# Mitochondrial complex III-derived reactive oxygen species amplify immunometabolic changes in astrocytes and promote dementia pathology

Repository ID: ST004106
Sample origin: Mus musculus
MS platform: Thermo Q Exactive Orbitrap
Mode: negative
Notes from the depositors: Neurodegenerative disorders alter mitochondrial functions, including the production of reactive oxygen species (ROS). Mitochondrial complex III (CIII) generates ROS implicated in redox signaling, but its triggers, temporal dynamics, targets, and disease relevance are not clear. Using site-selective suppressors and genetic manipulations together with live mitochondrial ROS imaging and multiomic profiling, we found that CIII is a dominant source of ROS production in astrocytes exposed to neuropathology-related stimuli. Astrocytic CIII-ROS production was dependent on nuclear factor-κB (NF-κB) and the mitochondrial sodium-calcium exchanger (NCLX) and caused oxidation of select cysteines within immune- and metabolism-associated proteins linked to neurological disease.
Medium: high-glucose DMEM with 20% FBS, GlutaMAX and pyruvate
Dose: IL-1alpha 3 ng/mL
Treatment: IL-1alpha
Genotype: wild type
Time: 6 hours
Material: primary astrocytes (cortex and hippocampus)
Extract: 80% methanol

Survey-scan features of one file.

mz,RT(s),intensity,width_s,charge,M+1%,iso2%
194.929,741,7.2e5,16,-,-,-
184.986,741,4.7e5,14,-,-,-
96.969,742,3.2e8,12,1,0,1
97.974,742,5.6e5,18,-,-,-
194.963,742,4.5e5,10,-,-,-
392.904,742,4.4e5,14,-,-,-
73.029,742,4.4e5,12,-,-,-
194.927,742,4.3e5,12,-,-,-
140.976,742,4.1e5,18,-,-,-
78.959,743,2.2e7,7,-,-,-
132.946,743,5.7e6,7,-,-,-
134.943,743,1.8e6,18,-,-,-
684.830,743,7.9e5,13,-,-,-
510.843,743,5.9e5,17,-,-,-
782.807,743,4.7e5,16,-,-,-
445.053,743,3.9e5,14,-,-,-
194.946,745,5.9e8,17,1,0,2
176.936,745,2.3e8,18,1,0,1
292.923,745,1.3e8,16,1,1,3
390.900,745,1.3e7,14,-,-,-
488.876,745,2.4e6,14,-,-,-
586.853,745,1.2e6,13,-,-,-
238.981,745,6.5e5,33,-,-,-
276.936,745,5.7e5,20,-,-,-
314.892,745,4.7e5,16,-,-,-
158.925,746,2.8e6,18,-,-,-
412.869,746,1.4e6,17,-,-,-
156.990,746,7.8e5,23,-,-,-
96.945,746,7.2e5,5,-,-,-
96.963,746,3.8e5,14,-,-,-
194.955,747,3.7e6,18,-,-,-
190.018,747,2.2e6,12,-,-,-
96.973,747,2.0e6,11,-,-,-
176.944,747,1.3e6,17,-,-,-
287.995,747,1.1e6,19,-,-,-
176.925,747,6.4e5,17,-,-,-
112.040,748,2.2e6,18,1,8,-
194.954,748,2.0e6,19,-,-,-
194.961,748,7.5e5,16,-,-,-
292.937,748,5.4e5,17,-,-,-
117.019,749,3.3e6,8,-,-,-
119.035,749,2.6e6,4,-,-,-
175.025,749,9.1e5,15,-,-,-
194.873,749,7.9e5,17,-,-,-
96.944,749,6.4e5,17,-,-,-
195.016,749,5.8e5,13,-,-,-
176.873,749,4.3e5,17,-,-,-
414.845,751,6.2e6,32,1,6,2
314.905,751,1.6e6,48,-,-,-
96.969,752,2.5e8,11,-,-,-
78.959,752,1.6e7,6,-,-,-
216.928,752,1.0e6,40,-,-,-
174.947,753,3.2e6,29,-,-,-
221.066,753,7.3e5,35,-,-,-
122.025,753,5.3e5,67,-,-,-
113.024,753,4.1e5,336,-,-,-
398.886,754,8.4e5,34,-,-,-
254.913,754,7.7e5,30,-,-,-
78.959,756,1.4e7,11,-,-,-
96.973,756,1.8e6,18,-,-,-
176.945,756,6.3e5,22,-,-,-
152.996,757,9.2e5,30,-,-,-
124.040,757,9.0e5,27,1,11,-
128.035,758,5.3e6,21,-,-,-
178.972,759,6.6e5,43,-,-,-
512.822,760,5.1e6,36,-,-,-
259.022,762,1.3e6,18,1,7,-
88.004,762,7.3e5,17,-,-,-
356.999,762,7.0e5,21,-,-,-
145.014,763,5.6e6,5,-,-,-
89.024,763,1.5e6,293,-,-,-
163.025,763,1.4e6,6,-,-,-
610.799,763,8.0e5,43,1,8,-
112.999,764,8.6e5,5,-,-,-
134.943,764,4.7e5,12,-,-,-
96.969,765,8.6e7,12,-,-,-
289.115,765,6.5e5,14,1,13,-
128.035,767,4.9e6,224,-,-,-
124.040,767,9.3e5,7,-,-,-
88.040,767,4.4e5,9,-,-,-
196.894,768,3.5e6,33,-,-,-
146.046,768,1.2e6,5,-,-,-
132.030,768,4.5e5,6,-,-,-
145.014,769,1.1e7,12,1,6,1
101.024,769,2.7e6,19,1,4,-
163.025,769,2.5e6,11,1,5,-
412.882,770,1.2e6,50,-,-,-
197.895,770,4.1e5,35,-,-,-
155.002,771,1.1e6,7,1,4,-
117.019,773,9.9e5,21,-,-,-
155.002,776,1.2e6,11,-,-,-
289.033,776,4.2e5,16,1,13,-
124.040,778,9.3e5,10,-,-,-
119.035,780,2.9e6,102,-,-,-
238.976,781,1.6e6,14,1,6,-
184.001,781,1.1e6,12,1,5,-
237.980,781,4.4e5,14,-,-,-
78.959,783,1.6e6,6,-,-,-
124.040,783,9.0e5,5,-,-,-
133.018,783,6.8e5,16,1,5,-
275.021,784,1.7e6,11,1,9,2
230.991,784,8.7e5,17,1,5,-
71.014,784,5.1e5,5,-,-,-
274.025,784,4.1e5,10,-,-,-
133.014,785,1.2e8,16,1,5,1
88.040,785,4.0e5,240,-,-,-
115.004,786,8.3e6,18,1,5,1
168.990,786,5.3e5,16,-,-,-
124.040,789,9.2e5,6,-,-,-
133.010,789,7.5e5,17,-,-,-
122.025,789,5.0e5,270,-,-,-
117.019,790,7.4e5,15,-,-,-
625.933,792,1.2e6,16,1,29,16
294.484,792,8.5e5,15,2,20,-
293.486,794,6.3e6,15,2,25,-
312.463,794,1.5e6,16,2,23,-
263.475,795,1.4e7,15,2,24,-
505.987,795,9.7e6,16,1,12,3
587.978,795,6.6e6,15,1,24,16
264.473,795,1.9e6,16,1,3,-
426.022,795,1.3e6,15,1,11,3
155.002,795,1.2e6,18,-,-,-
723.911,795,9.2e5,22,1,27,-
281.463,795,8.4e5,15,2,23,-
527.956,795,5.0e5,12,2,44,-
311.469,795,4.5e5,15,2,29,-
516.972,795,4.0e5,12,2,36,-
201.025,796,3.2e6,287,-,-,-
134.047,797,8.8e5,67,1,6,-
203.023,797,5.0e5,282,-,-,-
565.047,799,1.9e7,15,1,17,5
149.009,799,3.9e5,13,-,-,-
96.969,801,1.4e7,10,-,-,-
259.022,801,2.0e6,13,1,6,2
356.999,802,8.9e5,15,1,8,4
402.994,806,1.2e6,15,1,9,3
117.019,807,6.4e5,253,-,-,-
155.002,808,1.2e6,8,-,-,-
334.879,808,9.6e5,21,1,5,-
112.999,808,8.1e5,68,-,-,-
161.009,810,9.3e5,14,1,6,-
254.913,812,1.7e6,24,-,-,-
314.905,812,6.4e5,55,-,-,-
412.882,812,4.6e5,25,-,-,-
175.036,817,1.6e6,13,1,6,-
132.030,817,6.9e5,15,1,5,-
152.986,817,5.9e5,15,-,-,-
155.002,819,1.2e6,14,-,-,-
272.000,819,5.7e5,15,1,8,6
141.017,820,1.7e6,90,-,-,-
78.959,824,6.8e5,14,-,-,-
262.963,825,7.1e5,24,-,-,-
709.121,825,4.1e5,14,1,25,11
611.144,826,3.8e6,14,1,25,9
305.068,826,2.9e6,14,2,24,-
146.046,829,4.9e5,15,-,-,-
184.985,831,1.9e7,23,1,3,1
370.978,831,4.4e6,11,1,7,3
284.911,831,4.2e5,16,-,-,-
282.962,832,2.6e6,20,1,5,2
324.918,834,4.6e5,22,1,6,-
226.942,835,4.9e5,19,-,-,-
155.002,844,1.2e6,17,-,-,-
216.928,844,6.0e5,56,-,-,-
259.013,844,5.2e5,45,1,8,-
194.906,848,6.4e5,50,-,-,-
353.004,849,6.4e5,13,1,9,-
289.068,851,3.8e5,10,1,13,-
78.959,852,1.0e6,18,-,-,-
96.969,853,6.5e6,13,-,-,-
168.981,853,1.2e6,14,1,3,5
264.951,856,3.7e5,10,-,-,-
244.952,857,9.6e5,14,-,-,-
334.957,860,2.3e6,11,1,7,3
78.959,860,1.6e6,17,-,-,-
166.975,861,8.2e6,15,1,3,-
282.953,861,5.9e5,23,1,4,-
264.942,863,1.4e7,13,1,3,4
176.926,863,2.0e6,13,-,-,-
174.937,863,8.4e5,10,-,-,-
266.900,863,6.0e5,13,-,-,-
119.035,865,2.8e6,194,-,-,-
112.999,865,7.9e5,193,-,-,-
482.961,866,1.7e6,16,1,12,4
281.972,866,1.4e6,15,2,25,-
564.951,866,1.2e6,15,1,23,15
251.961,867,2.3e6,16,2,21,-
194.927,870,3.3e7,14,1,0,9
96.960,870,1.2e7,16,1,0,9
216.909,870,1.4e6,15,-,-,-
195.927,870,5.2e5,14,-,-,-
196.885,871,4.6e5,15,-,-,-
155.002,872,1.2e6,101,-,-,-
88.004,872,5.9e5,184,-,-,-
174.937,874,1.1e6,14,-,-,-
131.082,874,4.9e5,22,-,-,-
194.936,876,1.3e6,27,-,-,-
288.987,877,4.2e5,10,1,9,-
96.969,881,4.7e6,8,-,-,-
281.480,881,1.8e6,17,2,25,-
